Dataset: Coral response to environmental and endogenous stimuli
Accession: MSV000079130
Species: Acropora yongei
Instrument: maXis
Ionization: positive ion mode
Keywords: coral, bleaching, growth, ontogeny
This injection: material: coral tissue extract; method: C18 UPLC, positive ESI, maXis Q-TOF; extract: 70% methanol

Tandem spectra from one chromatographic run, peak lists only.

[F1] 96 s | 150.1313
M/Z,Height
135.1042,1.00
134.0959,0.35
120.0797,0.20
114.9568,0.10
116.9369,0.09
132.0837,0.09
147.9736,0.08
123.0999,0.08
121.0851,0.07
137.1112,0.07
118.0586,0.06
106.0650,0.05
133.9797,0.04
136.1035,0.03

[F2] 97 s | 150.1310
M/Z,Height
135.1036,1.00
136.1092,0.39
120.0789,0.28
150.1298,0.23
134.0950,0.21
93.0746,0.19
132.0883,0.17
134.1249,0.17
107.0740,0.15
90.9044,0.14
106.0650,0.14
94.0660,0.13
116.9302,0.10
107.0903,0.09
91.0505,0.08

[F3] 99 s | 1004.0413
M/Z,Height
943.9893,1.00
944.9692,0.19
233.0707,0.11
945.2456,0.10
441.3142,0.09
291.0966,0.08
813.8613,0.08
413.0234,0.08
83.0026,0.07
824.1985,0.07
863.6829,0.07
949.3618,0.06
924.6476,0.06
949.2146,0.06
947.1617,0.06
985.0349,0.06
946.0372,0.05
762.6151,0.05
948.3318,0.05
859.6987,0.05
932.9751,0.04

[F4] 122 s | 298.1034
M/Z,Height
136.0608,1.00
135.0276,0.35
174.8895,0.18
236.9546,0.17
216.8943,0.16
163.9161,0.16
174.9317,0.15
180.0914,0.14
191.9570,0.14
214.9087,0.13
184.0333,0.13
241.1979,0.13
127.0190,0.12
152.0637,0.12
103.0755,0.12
154.9287,0.11
153.0592,0.10
242.9101,0.10
133.1035,0.08
137.9384,0.08
169.0283,0.07
172.0717,0.05

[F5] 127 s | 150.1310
M/Z,Height
135.1038,1.00
134.0953,0.42
120.0773,0.29
134.9435,0.12
131.0746,0.12
119.0684,0.12
122.0994,0.11
104.0029,0.11
136.1073,0.11
102.0938,0.09
115.0549,0.08

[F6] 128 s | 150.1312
M/Z,Height
135.1047,1.00
134.0954,0.51
136.1093,0.28
150.1278,0.26
116.9322,0.21
91.0543,0.18
120.0781,0.17
134.9512,0.17
105.0528,0.16
93.0611,0.15
103.0553,0.14
97.9955,0.13
133.0874,0.13
97.9698,0.12
138.0061,0.12
122.0928,0.05

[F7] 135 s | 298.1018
M/Z,Height
136.0621,1.00
95.1034,0.21
137.0668,0.16
251.9223,0.15
112.0478,0.15
230.9323,0.15
205.8911,0.14
156.8968,0.14
199.9971,0.14
188.9332,0.13
267.0292,0.13
229.9700,0.12
215.1860,0.12
136.9328,0.12
260.8986,0.12
270.9263,0.12
158.8999,0.11
259.8937,0.11
235.1078,0.10
169.0180,0.10
95.0879,0.09
270.8936,0.09
211.1356,0.08
208.8889,0.08
242.8946,0.07
197.0305,0.05

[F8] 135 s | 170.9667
M/Z,Height
134.9421,1.00
116.9321,0.43
152.9646,0.34
106.9626,0.28
135.9426,0.22
111.9741,0.21
143.9630,0.19
152.9485,0.19
163.9619,0.19
134.9836,0.19
118.9360,0.18
156.9591,0.18
133.9796,0.17
136.9421,0.14
134.9628,0.06
135.0345,0.06
117.0509,0.06

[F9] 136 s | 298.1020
M/Z,Height
136.0626,1.00
251.9113,0.20
213.9384,0.18
212.9235,0.17
195.0436,0.16
254.9381,0.16
119.9952,0.16
137.0665,0.16
94.0408,0.15
269.9149,0.15
109.1013,0.14
219.9206,0.13
230.9306,0.13
255.9591,0.12
134.9789,0.11
182.1080,0.11
234.9063,0.11
189.8753,0.10
218.9330,0.10
173.8986,0.10
203.9424,0.10
208.9061,0.09
270.7198,0.08
129.0501,0.08
172.9813,0.07
248.9427,0.07

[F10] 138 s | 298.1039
M/Z,Height
136.0623,1.00
125.0973,0.12
185.9062,0.12
140.9416,0.12
239.9291,0.11
267.9273,0.11
137.0656,0.11
280.9091,0.11
132.9312,0.10
215.8870,0.10
208.9492,0.09
140.0005,0.09
258.9030,0.09
251.1328,0.08
145.0370,0.08
273.9481,0.08
289.1236,0.08
279.9160,0.08
289.1710,0.07
218.9535,0.07
261.9444,0.06
134.9442,0.06
229.1014,0.06
138.0973,0.05
270.0129,0.04
184.9306,0.04

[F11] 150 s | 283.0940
M/Z,Height
136.0631,1.00
263.9044,0.35
268.9089,0.18
226.9588,0.18
262.9259,0.17
168.0413,0.16
216.9880,0.14
242.9194,0.14
109.1076,0.14
133.0896,0.14
245.8934,0.13
240.9321,0.13
137.0633,0.13
234.9034,0.13
179.9979,0.12
255.8909,0.12
134.9443,0.12
107.0943,0.12
234.9277,0.12
245.9056,0.12
255.9146,0.11
188.0288,0.11
223.0958,0.11
170.0596,0.11
200.8510,0.11
246.8824,0.11
220.9252,0.10
239.9446,0.10

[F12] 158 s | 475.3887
M/Z,Height
207.0703,1.00
223.0581,0.91
225.0677,0.28
428.4732,0.28
267.1264,0.27
326.8789,0.26
388.3352,0.25
301.9732,0.23
410.1885,0.23
276.9238,0.23
301.1353,0.23
396.8366,0.23
149.0477,0.22
150.0114,0.22
200.0615,0.22
302.0597,0.22
264.9580,0.21
133.0160,0.20
167.0545,0.20
320.2705,0.20
156.0303,0.20
229.1495,0.19
257.1223,0.19
301.1956,0.19
209.1274,0.18
266.9508,0.18
269.9310,0.18
288.9881,0.17

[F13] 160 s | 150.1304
M/Z,Height
135.1051,1.00
134.0975,0.90
120.0813,0.32
150.1297,0.30
121.0868,0.18
108.0810,0.17
94.0698,0.16
134.9467,0.14
136.1077,0.11
100.9549,0.11
116.9325,0.09
121.9588,0.08
136.8863,0.05

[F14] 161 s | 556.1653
M/Z,Height
136.0620,1.00
127.0504,0.15
137.0634,0.11
119.0355,0.08
216.0964,0.06
207.0761,0.05
326.0848,0.05
434.8249,0.05
238.9378,0.05
369.7701,0.05
349.8997,0.05
325.9339,0.05
331.0992,0.05
337.8654,0.05
422.9962,0.05
198.0711,0.04
491.3024,0.04
332.0704,0.04
355.2245,0.04
413.1854,0.04
129.1022,0.04
234.0989,0.04
336.9222,0.04
133.0645,0.04
338.8647,0.04
207.0980,0.04
475.7849,0.04
180.0781,0.04

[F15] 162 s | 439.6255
M/Z,Height
136.0609,1.00
216.0885,0.36
332.0769,0.19
333.0819,0.11
217.0913,0.10
134.0313,0.10
388.4183,0.08
214.0665,0.07
281.0395,0.07
234.0978,0.07
413.1005,0.07
137.0669,0.07
355.2133,0.07
365.8838,0.07
295.8801,0.06
307.1975,0.06
136.0842,0.06
143.1214,0.06
171.1153,0.06
104.1187,0.06
241.0682,0.06
360.9109,0.06
137.8356,0.05
363.0544,0.05
218.0889,0.05
268.1166,0.05
358.1525,0.05
375.1703,0.05

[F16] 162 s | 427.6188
M/Z,Height
112.0523,1.00
136.0614,0.83
216.0902,0.39
129.1030,0.25
342.8660,0.20
343.0098,0.20
345.8833,0.20
365.9188,0.19
156.0853,0.19
401.6968,0.18
227.1299,0.18
390.1814,0.18
404.9541,0.18
302.0429,0.18
161.0647,0.17
200.9891,0.17
309.1714,0.17
317.9141,0.17
337.3863,0.17
338.8867,0.17
192.0796,0.16
323.2233,0.16
420.1645,0.16
133.0576,0.16
265.9864,0.16
113.0546,0.15
329.3127,0.15
242.9940,0.15

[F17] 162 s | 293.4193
M/Z,Height
136.0633,1.00
146.9996,0.14
107.0861,0.13
225.0681,0.13
98.0605,0.13
277.1761,0.13
216.0920,0.13
101.9492,0.12
133.9751,0.12
241.0002,0.12
247.9736,0.12
136.0401,0.11
112.0584,0.11
117.9938,0.11
160.0283,0.11
265.9799,0.11
237.1231,0.11
277.9221,0.11
248.8926,0.10
126.0653,0.10
128.0912,0.10
182.9281,0.10
185.0580,0.10
197.0166,0.10
208.9868,0.10
97.9935,0.10
136.9259,0.10
269.9246,0.10

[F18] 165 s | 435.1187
M/Z,Height
136.0619,1.00
216.0865,0.30
305.0629,0.12
373.2299,0.12
311.1516,0.12
391.7041,0.11
361.1793,0.10
318.6987,0.10
372.6956,0.10
433.2699,0.10
97.0305,0.10
350.8383,0.10
322.1006,0.09
406.3529,0.09
316.2024,0.09
273.0104,0.09
379.9963,0.09
365.9492,0.09
225.0829,0.08
127.0509,0.08
332.0717,0.08
137.0630,0.08
315.1240,0.08
152.0612,0.08
341.4119,0.08
387.8614,0.08
134.0304,0.08
200.9907,0.08

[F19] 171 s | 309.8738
M/Z,Height
129.1024,1.00
257.1950,0.46
226.1563,0.40
199.1816,0.33
185.1613,0.24
249.1085,0.23
302.1913,0.15
278.1009,0.13
294.9117,0.13
85.0879,0.13
194.1272,0.13
136.0120,0.12
302.1671,0.12
133.0345,0.11
148.0554,0.11
304.2116,0.11
195.1171,0.11
139.0930,0.11
216.1444,0.11
293.1884,0.11
270.1601,0.11
250.1561,0.11
275.2045,0.11
185.0605,0.11
213.0977,0.11
260.9147,0.11
272.9509,0.11
282.1847,0.11

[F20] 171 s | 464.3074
M/Z,Height
213.1586,1.00
358.2249,0.60
214.1615,0.56
377.1979,0.38
302.6758,0.28
358.7277,0.25
185.1638,0.25
384.3885,0.23
347.7582,0.22
422.2225,0.22
438.0006,0.22
386.2440,0.22
419.3811,0.22
145.0562,0.20
368.3550,0.20
226.1599,0.20
227.1656,0.20
126.0897,0.19
355.2766,0.19
186.1719,0.19
302.1740,0.19
354.2528,0.18
179.0500,0.18
199.1774,0.18
258.1958,0.18
169.1394,0.18
193.0835,0.18
301.6829,0.17

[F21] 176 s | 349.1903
M/Z,Height
349.1855,1.00
314.9263,0.24
300.0919,0.23
107.0511,0.22
228.1057,0.21
230.9308,0.21
261.8578,0.21
112.0858,0.19
162.0766,0.19
221.0585,0.19
227.0699,0.18
238.9993,0.18
306.8906,0.17
258.1162,0.16
205.0895,0.15
161.0976,0.15
120.0826,0.15
217.0116,0.15
111.0285,0.15
283.1587,0.15
285.3531,0.15
216.9178,0.14
269.9250,0.14
222.0923,0.13
247.1219,0.13
346.2684,0.13
240.8736,0.12
182.0383,0.12

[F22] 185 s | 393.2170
M/Z,Height
228.9449,1.00
190.9683,0.90
383.6827,0.86
286.1299,0.85
317.6939,0.85
198.1746,0.84
157.0438,0.83
231.1212,0.83
311.0566,0.83
87.0487,0.79
122.0928,0.79
264.9408,0.79
143.1275,0.77
227.0217,0.77
250.8807,0.77
328.1722,0.75
120.0822,0.74
176.1207,0.74
103.0633,0.73
123.0802,0.73
195.0992,0.73
116.0346,0.72
326.8073,0.72
186.0962,0.70
335.9437,0.70
245.9342,0.67
299.1650,0.67
268.1750,0.65

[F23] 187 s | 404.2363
M/Z,Height
104.1081,1.00
404.2309,0.55
132.1044,0.35
174.1402,0.12
134.1110,0.11
171.0863,0.11
164.9521,0.11
267.1332,0.11
341.1691,0.11
275.0760,0.10
133.1057,0.10
171.0420,0.10
384.2561,0.10
351.9760,0.10
335.6812,0.09
105.1106,0.09
264.8450,0.09
160.0962,0.09
211.8881,0.09
223.0750,0.09
252.1716,0.09
313.2070,0.09
372.8838,0.09
212.1460,0.08
296.1744,0.08
361.7131,0.08
236.0486,0.08
110.0826,0.08

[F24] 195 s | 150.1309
M/Z,Height
135.1052,1.00
134.0965,0.28
150.1269,0.17
120.0814,0.09
104.0517,0.08
119.0651,0.07
136.1118,0.07
108.0831,0.07
129.0230,0.07
122.0964,0.06
103.0553,0.06
93.0649,0.06
137.1122,0.06
121.0856,0.05
107.0709,0.05
134.9420,0.04
136.9561,0.04

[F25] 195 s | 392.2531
M/Z,Height
335.2110,1.00
343.7168,0.93
344.2133,0.93
335.7122,0.90
172.1016,0.73
298.1848,0.71
149.0257,0.66
272.1790,0.59
322.7045,0.55
365.1082,0.54
278.1044,0.50
304.6771,0.50
144.1063,0.48
130.0718,0.47
154.0481,0.47
322.3471,0.47
150.0286,0.46
227.0578,0.46
306.1866,0.46
116.1119,0.46
235.1322,0.46
241.1546,0.46
320.1142,0.46
364.8914,0.46
129.0614,0.45
334.7047,0.45
115.0869,0.44
244.0622,0.44

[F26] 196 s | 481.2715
M/Z,Height
149.1329,1.00
129.1044,0.97
306.9811,0.92
364.0708,0.90
361.8641,0.89
240.9785,0.87
258.1416,0.87
324.8674,0.85
320.0750,0.80
418.0050,0.80
332.9303,0.79
104.0537,0.77
167.0856,0.76
145.1019,0.75
213.0397,0.75
160.9889,0.73
240.1111,0.73
357.1587,0.73
384.8805,0.73
115.0912,0.72
237.1015,0.72
174.1218,0.70
255.1606,0.69
296.9867,0.69
212.9294,0.68
356.9330,0.68
120.0814,0.66
362.2011,0.65

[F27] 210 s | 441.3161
M/Z,Height
185.1670,1.00
213.1596,0.98
116.0705,0.58
186.1710,0.21
204.1214,0.14
229.1550,0.14
214.1631,0.13
143.1165,0.13
315.1757,0.13
215.1799,0.13
429.7556,0.12
230.1569,0.12
167.0777,0.12
354.2046,0.12
365.2524,0.11
379.2476,0.11
261.0594,0.11
298.9274,0.10
136.0701,0.10
425.0981,0.10
185.0443,0.10
275.9611,0.10
367.1948,0.10
179.9871,0.10
299.1958,0.10
325.9762,0.10
328.0927,0.10
199.1855,0.09

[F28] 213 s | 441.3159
M/Z,Height
185.1641,1.00
116.0713,0.55
213.1618,0.42
229.1552,0.16
130.0626,0.14
186.1663,0.12
157.1685,0.12
214.1610,0.11
380.1745,0.09
127.0346,0.08
195.1492,0.08
439.1510,0.08
379.8370,0.08
205.0038,0.08
401.0345,0.08
129.0523,0.07
346.0310,0.07
116.0410,0.07
319.1570,0.07
342.8288,0.07
352.8763,0.07
100.0769,0.07
203.0537,0.07
262.0926,0.07
290.0719,0.07
115.9703,0.07
173.0127,0.06
261.0240,0.06

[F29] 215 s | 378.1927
M/Z,Height
275.1588,1.00
127.0335,0.52
276.1622,0.44
304.1538,0.39
120.0813,0.34
128.0369,0.27
271.1811,0.27
191.1058,0.26
183.0194,0.25
207.0590,0.25
347.8992,0.24
137.0258,0.24
310.3478,0.24
229.0622,0.23
101.0608,0.23
253.0982,0.23
135.0783,0.22
91.0542,0.22
193.0807,0.21
210.0927,0.20
217.1784,0.20
163.1092,0.20
181.0718,0.19
307.0102,0.19
356.0948,0.19
332.1787,0.19
221.0818,0.18
243.1869,0.18

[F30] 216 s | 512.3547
M/Z,Height
171.1139,1.00
284.1976,0.30
143.1172,0.21
213.1582,0.13
285.1986,0.08
240.1758,0.08
239.1737,0.07
298.2118,0.07
199.1791,0.07
229.1567,0.07
200.1861,0.07
395.9890,0.06
172.1160,0.06
116.0701,0.06
123.0821,0.06
144.1173,0.06
409.7496,0.06
183.0626,0.06
121.0811,0.06
421.1396,0.06
331.0735,0.05
247.0841,0.05
442.4896,0.05
127.0850,0.05
405.2542,0.05
432.3795,0.05
129.1021,0.05
270.9261,0.05

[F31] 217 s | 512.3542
M/Z,Height
171.1139,1.00
284.1984,0.63
143.1171,0.24
116.0703,0.14
239.1781,0.12
199.1805,0.12
227.1724,0.11
285.2046,0.10
172.1157,0.09
292.9875,0.09
326.2427,0.08
229.0835,0.08
261.0466,0.08
459.5427,0.08
442.4353,0.07
495.8516,0.07
345.3392,0.07
213.1608,0.07
395.4666,0.07
285.1109,0.07
346.3977,0.07
130.0649,0.07
373.9567,0.07
185.0335,0.07
458.7709,0.07
120.0846,0.07
229.1538,0.06
319.1499,0.06

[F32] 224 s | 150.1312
M/Z,Height
135.1046,1.00
134.0977,0.56
150.1278,0.13
106.0661,0.11
136.1065,0.09
118.0649,0.07
105.0609,0.06
120.0770,0.06
89.9391,0.06
120.0170,0.06
133.8990,0.05
107.0710,0.05
114.9823,0.05
147.1008,0.05
135.1385,0.05
94.0639,0.04
117.0594,0.04
116.0625,0.04
148.1138,0.03
110.9697,0.02

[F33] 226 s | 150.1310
M/Z,Height
135.1040,1.00
134.0974,0.54
120.0817,0.18
136.1097,0.15
119.0749,0.09
118.0692,0.08
138.9570,0.07
148.1091,0.07
103.0509,0.07
118.1602,0.07
107.0723,0.06
145.0683,0.06
105.0039,0.06
104.0638,0.05
95.0723,0.04
115.0528,0.04
92.9018,0.03
107.0902,0.03
120.1327,0.03
132.0745,0.03

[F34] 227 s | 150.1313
M/Z,Height
135.1048,1.00
134.0973,0.72
120.0818,0.24
107.0738,0.10
136.1102,0.07
106.0691,0.06
137.1239,0.06
117.0704,0.06
118.0651,0.06
140.9489,0.05
143.0048,0.05
106.0855,0.05
105.0570,0.05
122.0182,0.04
121.0857,0.04
148.1116,0.04
116.9369,0.04
135.0114,0.04
134.1226,0.03
132.0815,0.02

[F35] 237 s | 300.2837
M/Z,Height
140.1449,1.00
257.2506,0.54
263.7354,0.48
282.9145,0.42
240.1022,0.32
244.2366,0.29
215.9634,0.28
119.0837,0.27
159.0004,0.25
171.1288,0.25
228.0698,0.24
264.7449,0.23
269.9120,0.23
123.0779,0.23
225.0384,0.23
255.1037,0.22
198.9601,0.22
215.0607,0.21
216.9795,0.21
101.9452,0.20
170.9746,0.20
227.1930,0.20
253.8814,0.20
201.0443,0.20
122.1040,0.20
214.0404,0.20
224.1347,0.19
239.1188,0.19

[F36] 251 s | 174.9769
M/Z,Height
138.9532,1.00
156.9647,0.78
122.9526,0.59
133.9794,0.53
120.9574,0.52
150.9548,0.46
158.9719,0.44
140.9590,0.35
166.9595,0.31
172.9657,0.25
158.9525,0.24
116.9669,0.21
139.9534,0.21
107.0099,0.17
138.9945,0.16
164.9981,0.16
116.9303,0.15
158.8973,0.15
119.0857,0.15
152.9558,0.15
170.9618,0.13
159.0579,0.10
141.0244,0.07
135.9796,0.06

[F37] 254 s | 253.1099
M/Z,Height
216.9274,1.00
236.9525,0.42
234.9410,0.34
198.9225,0.33
176.9750,0.30
170.9615,0.28
136.0052,0.28
149.0577,0.28
236.9761,0.28
120.0847,0.27
157.0165,0.27
168.9766,0.27
183.9209,0.27
177.9532,0.26
213.9238,0.26
109.0640,0.26
232.9615,0.25
179.9259,0.24
115.0550,0.23
169.0232,0.23
202.9321,0.23
218.9332,0.23
200.9339,0.22
225.0502,0.22
208.9408,0.21
121.0594,0.21
165.0852,0.20
201.0004,0.19

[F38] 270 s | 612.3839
M/Z,Height
104.1071,1.00
370.8960,0.38
164.0104,0.36
169.0827,0.33
187.1104,0.33
513.2044,0.32
197.0892,0.31
500.3245,0.31
132.1023,0.30
184.0782,0.30
150.1238,0.30
502.2806,0.30
421.0828,0.29
474.2016,0.29
294.0855,0.28
440.4578,0.28
530.8416,0.28
140.1443,0.28
235.1322,0.28
193.1196,0.27
471.1988,0.27
558.8130,0.27
593.2617,0.27
311.1446,0.27
425.9154,0.27
413.2581,0.26
133.1035,0.26
211.0576,0.26

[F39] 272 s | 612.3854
M/Z,Height
104.1052,1.00
195.1021,0.80
234.1384,0.75
316.9672,0.67
287.1645,0.64
360.9788,0.64
135.0021,0.62
129.0999,0.60
130.0491,0.60
369.2343,0.60
483.3066,0.60
575.3283,0.59
140.1395,0.57
425.9112,0.57
535.8926,0.55
432.9592,0.54
436.3158,0.54
294.2118,0.51
515.9128,0.51
592.2101,0.51
553.2473,0.49
339.2017,0.48
557.2896,0.48
609.2596,0.48
261.1046,0.47
412.4250,0.47
439.2013,0.47
391.2315,0.46

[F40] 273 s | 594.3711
M/Z,Height
576.3546,1.00
558.3429,0.78
104.1070,0.70
577.3563,0.30
559.3409,0.28
379.1741,0.27
578.3502,0.25
163.1144,0.22
267.1202,0.22
312.9549,0.22
534.2904,0.21
349.2259,0.21
507.2389,0.21
153.0444,0.21
455.2270,0.21
519.1725,0.20
161.0671,0.20
132.1004,0.19
273.1221,0.19
291.1135,0.18
506.0742,0.18
217.1140,0.18
263.1570,0.18
379.9922,0.18
503.7578,0.17
509.0827,0.17
199.0918,0.17
575.9871,0.17

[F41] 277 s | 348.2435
M/Z,Height
136.0637,1.00
316.2257,0.23
109.0556,0.17
348.2485,0.16
263.1958,0.16
237.1169,0.15
290.9018,0.15
177.1019,0.14
260.9103,0.13
132.9886,0.12
151.1056,0.12
195.9425,0.12
107.0840,0.12
198.7830,0.11
235.0922,0.11
215.0546,0.11
207.0693,0.11
230.0725,0.11
175.0448,0.11
176.0336,0.11
224.9187,0.10
144.0657,0.10
186.0447,0.10
191.0454,0.10
225.8569,0.10
333.2172,0.10
252.8769,0.09
168.0233,0.09

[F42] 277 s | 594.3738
M/Z,Height
576.3521,1.00
104.1071,0.50
132.1028,0.28
577.3549,0.22
558.3434,0.20
559.3384,0.09
536.2107,0.08
184.0676,0.08
495.1871,0.08
578.3638,0.08
586.8082,0.08
267.1236,0.08
350.8943,0.07
456.0684,0.07
481.3181,0.07
367.1723,0.07
394.7508,0.07
180.9123,0.07
592.2152,0.07
134.1041,0.07
559.4578,0.07
414.1001,0.06
209.0760,0.06
392.3740,0.06
198.0879,0.06
322.1329,0.06
97.0306,0.06
162.0259,0.06

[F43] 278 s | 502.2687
M/Z,Height
162.0223,1.00
341.1881,0.72
144.0122,0.34
144.0661,0.31
342.1878,0.31
328.0931,0.26
360.2722,0.24
109.1035,0.22
98.0625,0.21
137.1377,0.21
240.1513,0.21
95.0879,0.20
383.2465,0.20
116.0158,0.19
179.0452,0.19
179.1366,0.19
180.1701,0.19
238.1360,0.19
315.1710,0.19
323.8282,0.19
181.0890,0.18
239.0793,0.18
195.1188,0.17
227.1539,0.17
272.0774,0.17
478.9894,0.17
99.0801,0.17
175.0712,0.17

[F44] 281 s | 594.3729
M/Z,Height
576.3507,1.00
407.2183,0.28
558.3459,0.23
307.0301,0.21
401.3937,0.20
446.3794,0.20
559.3575,0.20
381.1806,0.19
594.3669,0.19
485.8040,0.19
267.1042,0.18
104.1086,0.18
369.1581,0.18
404.8380,0.18
123.0779,0.18
533.2288,0.17
506.9301,0.17
577.3707,0.17
313.1348,0.16
468.8518,0.16
337.1927,0.16
169.0827,0.16
497.2712,0.15
504.2720,0.15
572.4872,0.15
269.1082,0.15
427.1856,0.14
263.9197,0.14

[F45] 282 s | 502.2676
M/Z,Height
162.0225,1.00
238.1770,0.57
341.1888,0.56
144.0138,0.40
212.1517,0.39
238.1548,0.32
130.0491,0.28
221.1354,0.23
239.1682,0.22
342.1969,0.21
195.1176,0.21
179.0513,0.19
486.2654,0.18
116.0200,0.18
170.0260,0.17
262.1348,0.16
488.2932,0.16
154.1618,0.15
102.0552,0.15
144.0643,0.15
180.1802,0.15
257.1682,0.15
298.1441,0.15
412.2959,0.15
93.0726,0.14
499.2123,0.14
211.1541,0.14
295.1822,0.14

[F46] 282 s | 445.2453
M/Z,Height
144.0672,1.00
319.2405,0.68
199.1472,0.60
119.0858,0.59
121.1010,0.52
158.0797,0.52
227.1479,0.51
211.1463,0.43
122.0283,0.41
98.0597,0.39
412.2927,0.39
109.1035,0.39
337.2512,0.37
281.2197,0.36
99.0603,0.33
359.1927,0.29
227.1852,0.26
284.1657,0.26
96.0899,0.25
189.1293,0.24
117.9981,0.24
293.2284,0.24
295.2458,0.24
132.0151,0.24
181.0140,0.24
229.1137,0.23
337.1597,0.23
205.1579,0.23

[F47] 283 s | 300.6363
M/Z,Height
244.1326,1.00
253.1440,0.71
251.1331,0.62
241.1053,0.48
113.9837,0.46
236.1007,0.45
257.1770,0.43
231.1178,0.42
175.0976,0.41
155.0551,0.41
135.0391,0.40
183.1031,0.38
235.1315,0.38
262.1412,0.38
181.0756,0.37
215.1101,0.37
105.0736,0.37
153.1282,0.37
212.1113,0.37
243.1305,0.37
192.0895,0.36
179.9846,0.36
130.9973,0.35

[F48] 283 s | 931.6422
M/Z,Height
466.3190,1.00
430.2947,0.87
431.2979,0.41
467.3198,0.41
412.2900,0.39
449.3030,0.35
448.3088,0.32
413.2895,0.23
756.4123,0.14
260.0381,0.12
761.0225,0.12
319.2533,0.12
243.1025,0.12
534.2356,0.11
300.9129,0.11
431.3501,0.11
120.0804,0.10
465.8401,0.10
537.2620,0.10
305.1255,0.09
337.2668,0.09
353.1458,0.09
338.2422,0.09
441.1890,0.09
446.6652,0.09
450.3070,0.09
728.3848,0.09
414.2896,0.09

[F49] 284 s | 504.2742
M/Z,Height
341.1866,1.00
162.0227,0.86
487.2612,0.76
342.1933,0.65
212.1454,0.49
181.1265,0.48
155.0749,0.47
495.2606,0.47
157.0414,0.46
214.1742,0.46
239.1285,0.46
163.0261,0.45
291.0628,0.45
158.9601,0.44
179.0460,0.43
109.0993,0.42
319.2462,0.42
501.2955,0.42
117.0660,0.41
144.0142,0.41
163.1526,0.41
333.1738,0.41
211.1532,0.40
256.1682,0.40
327.6859,0.40
406.2366,0.40
207.1009,0.39
240.0742,0.39

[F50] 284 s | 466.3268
M/Z,Height
337.2545,1.00
412.2839,0.97
338.2564,0.51
227.1431,0.48
319.2422,0.48
199.1472,0.44
209.1321,0.37
213.1634,0.28
413.2885,0.28
227.1774,0.24
243.1728,0.24
211.1480,0.22
159.1174,0.17
133.1014,0.15
295.2136,0.15
228.1867,0.14
223.1493,0.13
295.2391,0.13
158.0821,0.12
237.1648,0.12
183.1178,0.12
197.1296,0.12
241.1951,0.12
242.1980,0.11
187.1482,0.11
173.1328,0.11
309.2620,0.11
187.1076,0.10

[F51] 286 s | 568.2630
M/Z,Height
277.1803,1.00
351.2177,0.77
565.2634,0.39
249.1862,0.34
278.1827,0.33
137.0611,0.22
566.2627,0.22
431.1869,0.21
364.2148,0.20
231.1738,0.20
352.2110,0.19
184.0750,0.18
353.2181,0.15
138.0623,0.14
568.2714,0.13
431.8253,0.12
191.1087,0.12
221.1886,0.11
383.0360,0.11
132.0997,0.11
260.0509,0.10
351.1328,0.10
407.8747,0.10
442.9714,0.10
203.1758,0.09
123.1109,0.09
285.1479,0.09
222.1871,0.09
